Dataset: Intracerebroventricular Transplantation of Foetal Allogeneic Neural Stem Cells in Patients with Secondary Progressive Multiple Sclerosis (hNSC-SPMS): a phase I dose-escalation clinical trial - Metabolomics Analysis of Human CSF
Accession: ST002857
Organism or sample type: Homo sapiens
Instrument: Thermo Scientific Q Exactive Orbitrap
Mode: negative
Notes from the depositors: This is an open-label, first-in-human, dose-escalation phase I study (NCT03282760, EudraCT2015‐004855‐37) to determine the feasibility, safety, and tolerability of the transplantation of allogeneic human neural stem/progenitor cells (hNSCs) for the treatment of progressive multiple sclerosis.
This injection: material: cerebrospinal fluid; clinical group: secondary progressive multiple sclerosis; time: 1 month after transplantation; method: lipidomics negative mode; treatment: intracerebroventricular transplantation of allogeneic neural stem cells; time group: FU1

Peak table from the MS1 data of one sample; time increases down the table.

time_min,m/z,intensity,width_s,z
1.31,242.139,1.9e4,10,-
1.31,345.034,1.6e4,8,-
1.31,222.318,1.5e4,2,-
1.31,175.133,1.2e4,4,-
1.31,184.117,8.7e3,6,-
1.31,133.076,8.1e3,3,-
1.32,164.082,7.1e4,2,-
1.32,159.014,3.0e4,41,-
1.32,431.123,2.6e4,32,-
1.32,183.077,2.4e4,27,-
1.32,391.074,2.1e4,12,-
1.32,245.151,1.8e4,7,-
1.32,236.104,1.8e4,7,-
1.32,201.904,1.6e4,12,-
1.32,180.066,1.3e4,3,-
1.32,209.067,1.3e4,3,-
1.32,288.181,1.3e4,4,-
1.32,126.904,1.2e4,17,-
1.32,145.086,1.1e4,2,-
1.32,138.074,1.1e4,4,-
1.32,150.008,6.8e4,3,-
1.32,212.140,2.3e4,11,-
1.32,155.070,1.4e4,5,-
1.32,134.893,9.7e3,8,-
1.33,183.102,2.0e4,15,-
1.33,447.082,1.5e4,12,-
1.33,197.154,1.2e4,8,-
1.33,149.071,8.3e4,61,-
1.33,447.134,5.5e4,5,-
1.33,204.026,2.9e4,36,-
1.33,128.034,1.6e4,12,-
1.33,134.060,1.5e4,4,-
1.33,522.083,1.4e4,7,-
1.33,141.052,1.2e4,13,-
1.34,137.071,9.6e4,7,-
1.34,239.140,3.9e4,64,-
1.34,165.102,3.2e4,4,-
1.34,189.102,1.9e4,60,-
1.34,189.006,1.7e4,16,-
1.34,203.904,1.3e4,4,-
1.34,129.975,7.2e3,3,-
1.35,146.965,7.1e4,6,-
1.35,175.087,3.2e4,3,-
1.35,215.009,3.0e4,17,-
1.35,376.988,2.0e4,13,-
1.35,281.249,1.7e4,11,-
1.35,138.066,1.4e4,4,-
1.35,143.045,6.9e4,3,-
1.35,223.122,6.6e4,6,-
1.35,171.113,3.4e4,49,-
1.35,219.007,2.4e4,10,-
1.35,374.992,1.9e4,11,-
1.35,131.060,1.9e4,60,-
1.35,182.118,1.5e4,25,-
1.35,179.101,1.5e4,5,-
1.35,422.850,1.2e4,5,-
1.36,236.992,7.4e4,81,-
1.36,241.156,2.4e4,15,-
1.36,200.082,1.6e4,60,-
1.36,191.107,8.5e3,7,-
1.37,150.008,5.5e4,4,-
1.37,223.133,3.1e4,4,-
1.37,297.244,2.2e4,3,-
1.37,595.121,1.9e4,17,-
1.37,182.101,1.2e4,4,-
1.37,377.058,6.7e4,4,-
1.37,203.029,5.7e4,25,-
1.37,255.055,4.1e4,4,-
1.37,190.985,2.0e4,11,-
1.37,400.945,1.9e4,10,-
1.37,168.002,1.9e4,12,-
1.37,173.117,1.8e4,11,-
1.37,508.123,1.8e4,2,-
1.37,399.040,1.7e4,5,-
1.37,229.110,1.7e4,3,-
1.37,139.075,1.2e4,4,-
1.38,226.987,7.7e4,6,-
1.38,148.076,4.3e4,63,-
1.38,161.071,3.2e4,85,-
1.38,497.167,3.0e4,10,-
1.38,143.070,2.8e4,103,-
1.38,282.995,2.3e4,4,-
1.38,206.129,1.8e4,4,-
1.38,198.124,1.6e4,5,-
1.38,147.066,1.2e4,14,-
1.38,174.954,1.2e4,4,-
1.38,160.097,1.1e4,4,-
1.38,129.054,8.7e3,4,-
1.39,163.087,6.0e4,10,-
1.39,151.087,4.9e4,53,-
1.39,241.181,3.5e4,12,-
1.39,242.221,1.7e4,5,-
1.39,157.051,1.5e4,3,-
1.39,142.050,1.2e4,10,-
1.40,238.969,3.3e4,13,-
1.40,320.033,1.9e4,4,-
1.40,145.076,1.6e4,19,-
1.40,180.077,1.5e4,3,-
1.40,135.044,1.4e4,8,-
1.40,478.253,1.3e4,3,-
1.40,160.051,1.1e4,6,-
1.40,159.101,1.1e4,4,-
1.40,351.034,2.0e4,4,-
1.40,201.322,1.7e4,2,-
1.40,194.118,1.5e4,16,-
1.40,189.978,9.7e3,2,-
1.41,171.138,7.0e4,72,-
1.41,129.091,6.9e3,2,-
1.42,270.146,2.4e4,17,-
1.42,196.097,1.8e4,4,-
1.42,134.035,1.5e4,4,-
1.42,179.904,9.9e3,3,-
1.43,202.029,6.8e4,8,-
1.43,300.044,5.1e4,6,-
1.43,253.217,2.9e4,13,-
1.43,200.128,1.5e4,3,-
1.43,142.086,1.5e4,18,-
1.43,200.173,1.3e4,3,-
1.43,137.071,8.6e4,5,-
1.43,187.009,8.3e4,90,-
1.43,459.203,6.0e4,4,-
1.43,143.081,1.4e4,4,-
1.44,236.977,4.3e4,53,-
1.44,157.035,4.3e4,71,-
1.44,745.138,2.9e4,11,-
1.45,209.030,9.0e4,4,-
1.45,381.071,8.3e4,3,-
1.45,323.047,5.2e4,6,-
1.45,395.244,3.8e4,5,-
1.45,375.042,2.8e4,7,-
1.45,127.000,1.5e4,11,-
1.46,223.682,1.2e5,4,-
1.46,335.570,1.1e5,6,-
1.46,372.066,7.9e4,3,-
1.46,151.005,7.7e4,16,-
1.46,355.998,6.6e4,5,-
1.46,224.676,6.1e4,5,-
1.46,243.035,5.8e4,7,-
1.46,431.123,4.3e4,3,-
1.46,255.196,3.2e4,39,-
1.46,430.685,3.0e4,6,-
1.46,355.000,2.6e4,6,-
1.46,283.085,1.2e5,7,-
1.46,218.006,9.7e4,115,-
1.46,206.996,9.1e4,3,-
1.46,221.048,8.2e4,5,-
1.46,150.066,7.7e4,11,-
1.46,225.757,4.1e4,5,-
1.46,154.050,2.6e4,8,-
1.46,138.074,1.2e4,4,-
1.47,261.042,1.2e5,6,-
1.47,158.974,1.1e5,23,-
1.47,240.447,4.7e4,6,-
1.47,192.980,3.4e4,7,-
1.47,211.133,3.4e4,9,-
1.47,403.053,2.5e4,7,-
1.47,174.113,2.0e4,105,-
1.47,173.071,1.8e4,18,-
1.48,242.038,6.6e4,8,-
1.48,422.850,2.1e4,6,-
1.48,160.934,1.9e4,13,-
1.48,134.060,1.8e4,5,-
1.48,150.008,1.0e5,6,-
1.48,153.102,7.9e4,76,-
1.48,248.140,6.3e4,41,-
1.48,174.991,5.6e4,9,-
1.48,302.078,3.0e4,6,-
1.48,144.102,1.5e4,33,-
1.49,223.677,1.1e5,6,-
1.49,243.060,8.7e4,5,-
1.49,222.933,8.4e4,11,-
1.49,224.671,6.6e4,7,-
1.49,343.037,6.0e4,65,-
1.49,222.318,4.1e4,3,-
1.49,250.156,2.7e4,34,-
1.49,139.050,1.5e4,11,-
1.49,178.087,1.4e4,6,-
1.50,208.108,3.1e4,12,-
1.50,170.081,2.7e4,54,-
1.50,201.322,2.3e4,4,-
1.50,135.044,1.3e4,7,-
1.50,202.987,7.2e4,58,-
1.50,241.447,3.1e4,3,-
1.50,199.108,2.3e4,5,-
1.50,158.892,1.6e4,9,-
1.53,203.029,5.0e4,44,-
1.53,241.156,2.3e4,12,-
1.53,171.019,1.9e4,1,-
1.53,160.097,1.5e4,9,-
1.53,126.055,1.1e4,8,-
1.53,205.098,2.2e4,42,-
1.53,177.066,1.7e4,30,-
1.53,174.001,1.3e4,24,-
1.54,182.093,2.1e4,11,-
1.54,269.013,1.6e4,5,-
1.54,142.086,1.5e4,10,-
1.54,159.055,1.2e4,12,-
1.54,179.056,1.2e4,7,-
1.54,129.091,1.0e4,5,-
1.55,429.301,3.8e4,3,-
